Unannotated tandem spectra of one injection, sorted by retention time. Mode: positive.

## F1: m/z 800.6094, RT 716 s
104.0747:14
132.0719:8
166.0636:3
184.0495:7
355.1750:9
393.2911:3
603.4631:3
738.5006:3
797.5460:4
797.6423:13
798.5338:4
798.5865:7
798.6420:11
800.6079:100

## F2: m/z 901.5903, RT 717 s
531.2377:13
563.2601:19
564.2670:7
591.2594:100
592.2629:44
593.2661:10
622.2786:18
623.2864:58
624.2877:23
625.2633:9
869.5645:12
870.5673:15
899.6870:10
901.5903:62

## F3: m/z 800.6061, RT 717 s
104.0741:15
132.0732:10
184.0510:3
238.0876:2
391.2038:2
603.4636:4
698.5213:2
731.5483:3
797.5385:5
797.6547:8
798.5315:3
798.5925:7
798.6504:9
800.6088:100

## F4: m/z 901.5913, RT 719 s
531.2362:13
560.2325:6
563.2665:15
590.2502:6
591.2581:100
592.2638:40
593.2694:9
622.2809:20
623.2859:59
624.2899:23
625.2825:8
869.5616:17
870.5657:8
901.5912:43

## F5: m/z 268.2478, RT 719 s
69.0310:9
81.0359:7
109.0699:6
142.1322:15
143.1657:6
186.1987:62
213.1415:9
226.2336:100
227.2361:9

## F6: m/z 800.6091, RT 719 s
104.0743:16
132.0729:4
178.0805:3
184.0500:8
233.1693:3
371.2521:3
375.2410:2
603.4602:3
604.4613:2
797.5483:6
797.6542:6
797.7362:3
798.6050:8
800.6097:100

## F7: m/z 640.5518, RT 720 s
84.9927:14
97.0672:2
109.0692:4
111.0875:2
144.0755:4
177.1428:2
195.1513:5
267.2535:3
285.2649:3
295.1759:2
297.1925:22
298.1970:6
638.5372:11
640.5511:100

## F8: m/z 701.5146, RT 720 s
97.0674:4
147.0897:2
161.1063:3
293.1223:99
294.1245:16
295.1271:3
317.1614:6
321.1532:3
359.2864:4
383.3604:3
644.5654:2
699.5331:5
699.5800:3
701.5155:100

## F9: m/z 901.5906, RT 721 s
531.2366:10
559.2296:14
563.2647:20
564.2650:5
591.2596:100
592.2607:36
593.2682:10
622.2781:12
623.2859:41
624.2877:17
625.2991:5
869.5637:12
870.5649:12
901.5912:35

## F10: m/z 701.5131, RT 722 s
161.1081:2
293.1223:100
294.1261:12
295.1272:2
317.1583:3
359.2838:5
699.5356:3
701.5140:100

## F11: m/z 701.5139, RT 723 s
293.1224:100
294.1261:16
317.1616:3
359.2831:3
699.5380:3
701.5140:84

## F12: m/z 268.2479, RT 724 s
69.0321:7
102.0978:8
105.0376:9
109.0715:7
186.1992:39
226.2346:100
227.2398:9
268.2479:7

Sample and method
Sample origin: Sarcophyton glaucum
Mass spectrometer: maXis
This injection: extract: dichloromethane-methanol (1:1); material: soft coral tissue, dried; latitude and longitude as deposited: 7.08 N, 134.26 E; method: C18 reverse phase, ESI positive, maXis; genotype: clade D
Project: Sarcophyton coral samples from Palau
Keywords: coral
